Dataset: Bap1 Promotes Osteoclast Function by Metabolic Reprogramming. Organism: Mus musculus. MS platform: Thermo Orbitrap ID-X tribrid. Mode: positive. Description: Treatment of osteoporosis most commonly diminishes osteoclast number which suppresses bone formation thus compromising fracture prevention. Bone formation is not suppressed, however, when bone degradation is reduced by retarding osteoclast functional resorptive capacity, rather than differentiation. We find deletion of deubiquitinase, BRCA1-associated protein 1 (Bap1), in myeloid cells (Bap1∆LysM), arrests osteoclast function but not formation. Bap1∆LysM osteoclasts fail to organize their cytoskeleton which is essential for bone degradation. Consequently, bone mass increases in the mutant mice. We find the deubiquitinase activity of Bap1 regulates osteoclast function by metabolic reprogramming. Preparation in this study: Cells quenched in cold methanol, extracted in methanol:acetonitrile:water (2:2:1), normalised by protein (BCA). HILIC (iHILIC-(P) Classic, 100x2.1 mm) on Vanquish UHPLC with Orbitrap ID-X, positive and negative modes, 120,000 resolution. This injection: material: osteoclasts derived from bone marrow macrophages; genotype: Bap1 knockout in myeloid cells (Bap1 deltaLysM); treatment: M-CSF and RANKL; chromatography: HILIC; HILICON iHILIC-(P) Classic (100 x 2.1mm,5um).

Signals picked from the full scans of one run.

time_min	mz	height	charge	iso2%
2.86	589.350	7.7e3	-	-
2.86	334.223	7.4e3	-	-
2.86	193.122	7.2e3	-	-
2.89	269.197	4.6e4	-	-
2.89	158.118	3.0e4	-	-
2.89	125.090	1.5e4	-	-
2.89	96.044	1.5e4	-	-
2.89	196.083	9.8e3	-	-
2.89	137.071	7.6e3	-	-
2.89	224.128	7.6e3	-	-
2.89	136.076	6.8e3	-	-
2.89	70.065	6.5e3	-	-
2.89	184.133	6.3e3	-	-
2.89	688.156	5.7e3	-	-
2.89	394.353	5.7e3	-	-
2.92	171.149	1.4e5	1	-
2.92	154.123	1.5e4	-	-
2.92	320.207	1.2e4	-	-
2.92	344.228	6.8e3	-	-
2.92	180.102	6.8e3	-	-
2.92	154.086	5.8e3	-	-
2.95	123.081	7.6e4	-	-
2.95	297.181	1.4e4	-	-
2.95	318.191	1.4e4	-	-
2.95	142.086	1.3e4	-	-
2.95	129.066	1.2e4	-	-
2.95	274.165	1.2e4	-	-
2.95	207.113	1.1e4	-	-
2.95	257.150	9.5e3	-	-
2.95	290.160	7.8e3	-	-
2.95	239.164	7.6e3	-	-
2.95	380.228	6.4e3	-	-
2.95	406.280	4.8e3	-	-
2.95	255.195	4.4e3	-	-
2.98	226.082	1.4e4	-	-
2.98	185.092	1.1e4	-	-
2.98	169.086	1.1e4	-	-
2.98	152.057	9.5e3	-	-
2.98	127.050	8.8e3	-	-
2.98	167.107	7.4e3	-	-
2.98	220.118	7.0e3	-	-
2.98	334.186	6.5e3	-	-
2.98	203.183	5.7e3	-	-
2.98	194.104	5.5e3	-	-
3.01	464.206	1.3e4	-	-
3.01	244.264	1.3e4	-	-
3.01	123.067	1.2e4	-	-
3.01	173.128	1.1e4	-	-
3.01	312.326	1.0e4	-	-
3.01	398.203	9.5e3	-	-
3.01	227.128	8.3e3	-	-
3.01	211.133	8.2e3	-	-
3.01	255.109	8.0e3	-	-
3.01	352.124	6.9e3	-	-
3.01	186.124	5.9e3	-	-
3.01	495.063	5.5e3	-	-
3.04	125.071	8.3e4	-	-
3.04	272.197	2.2e4	-	-
3.04	148.087	9.1e3	-	-
3.04	212.074	9.0e3	-	-
3.04	126.077	7.6e3	-	-
3.04	171.102	7.0e3	-	-
3.04	304.175	5.8e3	-	-
3.04	253.180	5.3e3	-	-
3.04	241.143	4.9e3	-	-
3.04	148.097	4.4e3	-	-
3.08	123.055	1.2e5	-	-
3.08	166.085	5.7e4	-	-
3.08	141.113	2.8e4	-	-
3.08	213.113	1.1e4	-	-
3.08	183.102	9.6e3	-	-
3.08	309.127	9.0e3	-	-
3.08	125.096	8.0e3	-	-
3.08	550.629	6.4e3	-	-
3.11	296.043	1.1e4	-	-
3.11	341.009	1.0e4	-	-
3.11	297.242	9.2e3	-	-
3.11	130.086	8.6e3	-	-
3.11	369.227	5.5e3	-	-
3.14	164.057	5.0e4	-	-
3.14	226.180	2.1e4	-	-
3.14	149.082	1.2e4	-	-
3.14	156.077	1.0e4	-	-
3.14	188.128	9.0e3	-	-
3.14	406.352	8.5e3	-	-
3.14	103.131	8.5e3	-	-
3.14	258.170	7.6e3	-	-
3.14	153.066	6.9e3	-	-
3.14	412.254	6.3e3	-	-
3.14	332.186	5.3e3	-	-
3.17	127.073	3.5e4	-	-
3.17	784.584	8.1e3	-	-
3.17	329.157	7.6e3	-	-
3.17	811.604	7.6e3	-	-
3.17	150.091	7.3e3	-	-
3.17	283.115	6.8e3	-	-
3.17	348.201	6.3e3	-	-
3.17	347.000	5.9e3	-	-
3.17	161.096	5.6e3	-	-
3.17	133.076	5.2e3	-	-
